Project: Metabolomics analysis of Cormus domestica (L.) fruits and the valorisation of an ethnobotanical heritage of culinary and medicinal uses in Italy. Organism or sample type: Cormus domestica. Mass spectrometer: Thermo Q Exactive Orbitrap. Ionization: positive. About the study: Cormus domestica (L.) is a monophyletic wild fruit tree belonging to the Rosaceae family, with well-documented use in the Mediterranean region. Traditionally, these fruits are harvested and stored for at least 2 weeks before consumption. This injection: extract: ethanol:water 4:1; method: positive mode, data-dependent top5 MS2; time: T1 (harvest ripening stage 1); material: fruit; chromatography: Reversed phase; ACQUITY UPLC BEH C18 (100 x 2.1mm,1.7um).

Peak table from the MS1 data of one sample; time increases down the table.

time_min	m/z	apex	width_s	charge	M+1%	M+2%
4.00	213.0745	5.8e5	8	-	-	-
4.01	305.1570	5.6e6	3	1	12	-
4.01	319.1363	1.7e6	6	-	-	-
4.01	283.1752	1.3e6	4	-	-	-
4.01	300.2017	1.2e6	4	-	-	-
4.01	433.1680	9.2e5	4	-	-	-
4.03	475.1921	4.5e6	4	1	24	-
4.03	199.0575	2.5e6	4	-	-	-
4.03	313.1621	2.3e6	4	-	-	-
4.03	245.1382	1.5e6	3	-	-	-
4.03	124.0756	1.5e6	4	-	-	-
4.03	281.0995	9.6e5	6	-	-	-
4.03	248.5599	8.7e5	3	-	-	-
4.03	220.1178	5.2e5	7	-	-	-
4.04	455.1523	4.7e6	3	1	20	-
4.04	450.1969	1.7e6	3	-	-	-
4.05	395.1312	1.9e6	3	-	-	-
4.05	195.0989	1.7e6	7	-	-	-
4.05	127.0751	9.3e5	4	-	-	-
4.07	231.1127	3.4e6	4	1	14	-
4.07	279.0839	1.2e6	4	-	-	-
4.08	307.0924	4.3e6	4	1	15	-
4.08	225.0749	2.7e6	6	1	13	-
4.08	409.1104	2.5e6	3	1	21	-
4.08	329.0743	2.3e6	4	-	-	-
4.08	223.0939	1.9e6	5	-	-	-
4.08	207.0653	1.8e6	3	-	-	-
4.08	171.0986	1.2e6	20	-	-	-
4.08	547.1445	6.9e5	3	-	-	-
4.08	295.1653	6.8e5	3	-	-	-
4.08	404.1550	6.6e5	3	-	-	-
4.08	243.0395	5.3e5	3	-	-	-
4.09	281.1360	2.4e6	4	-	-	-
4.09	729.1640	5.2e5	3	-	-	-
4.11	237.1096	1.3e6	11	-	-	-
4.11	519.2048	9.3e5	4	-	-	-
4.11	241.1434	5.3e5	3	-	-	-
4.12	313.1621	3.5e6	5	1	15	-
4.12	153.0544	5.8e5	3	-	-	-
4.13	391.1573	2.1e6	4	-	-	-
4.13	329.1570	1.6e6	6	-	-	-
4.13	381.1155	1.2e6	3	-	-	-
4.15	867.2130	1.2e6	3	1	48	-
4.16	265.1046	3.1e6	4	1	14	-
4.16	341.1571	1.1e6	4	-	-	-
4.16	123.0439	7.8e5	24	-	-	-
4.16	260.1492	7.6e5	4	-	-	-
4.16	147.0440	6.1e5	6	-	-	-
4.18	307.0790	1.6e6	3	-	-	-
4.18	312.1653	1.4e6	4	-	-	-
4.18	262.2013	1.3e6	3	-	-	-
4.18	214.1436	8.6e5	4	-	-	-
4.18	151.0389	7.0e5	33	-	-	-
4.18	207.0417	6.0e5	4	-	-	-
4.19	307.0925	4.7e6	3	1	14	3
4.19	123.0803	2.8e6	5	-	-	-
4.19	329.0744	2.2e6	3	-	-	-
4.19	187.1328	2.1e6	9	1	12	-
4.19	186.1124	1.7e6	4	-	-	-
4.19	295.1152	1.6e6	4	-	-	-
4.19	290.1962	1.1e6	3	-	-	-
4.19	321.0968	7.9e5	4	-	-	-
4.19	343.0787	5.4e5	3	-	-	-
4.19	290.1598	5.4e5	3	-	-	-
4.20	395.0948	3.5e6	4	1	18	-
4.20	390.1393	1.4e6	3	-	-	-
4.20	339.2754	1.4e6	3	-	-	-
4.20	127.0752	1.3e6	10	-	-	-
4.20	262.1649	1.3e6	3	-	-	-
4.20	385.2808	1.2e6	3	-	-	-
4.20	367.1961	8.4e5	4	-	-	-
4.22	185.1145	5.5e6	3	-	-	-
4.22	163.0388	4.1e6	4	-	-	-
4.22	188.1280	3.8e6	3	-	-	-
4.22	134.9964	3.8e6	16	-	-	-
4.22	125.0960	3.7e6	3	-	-	-
4.22	271.1151	2.8e6	6	1	12	-
4.22	225.1094	2.1e6	4	-	-	-
4.22	216.1593	2.1e6	3	-	-	-
4.22	109.1011	2.0e6	8	-	-	-
4.22	195.0654	1.2e6	5	-	-	-
4.22	309.1308	1.2e6	11	1	19	-
4.22	209.0573	1.1e6	3	-	-	-
4.22	281.0995	1.1e6	5	-	-	-
4.22	291.0475	9.1e5	3	-	-	-
4.22	577.1339	6.9e5	7	1	44	-
4.22	127.1116	6.9e5	5	-	-	-
4.22	163.1328	6.2e5	3	-	-	-
4.23	265.1546	1.5e6	4	-	-	-
4.23	183.0625	1.2e6	5	-	-	-
4.23	213.1096	1.1e6	5	-	-	-
4.23	218.1749	1.0e6	4	-	-	-
4.23	177.0545	8.4e5	5	-	-	-
4.23	375.1261	8.2e5	3	-	-	-
4.23	189.1120	7.3e5	4	-	-	-
4.23	159.1015	7.0e5	4	-	-	-
4.23	335.1336	6.0e5	3	-	-	-
4.24	293.0996	2.9e6	3	-	-	-
4.24	288.1441	9.3e5	3	-	-	-
4.24	271.1515	5.8e5	4	-	-	-
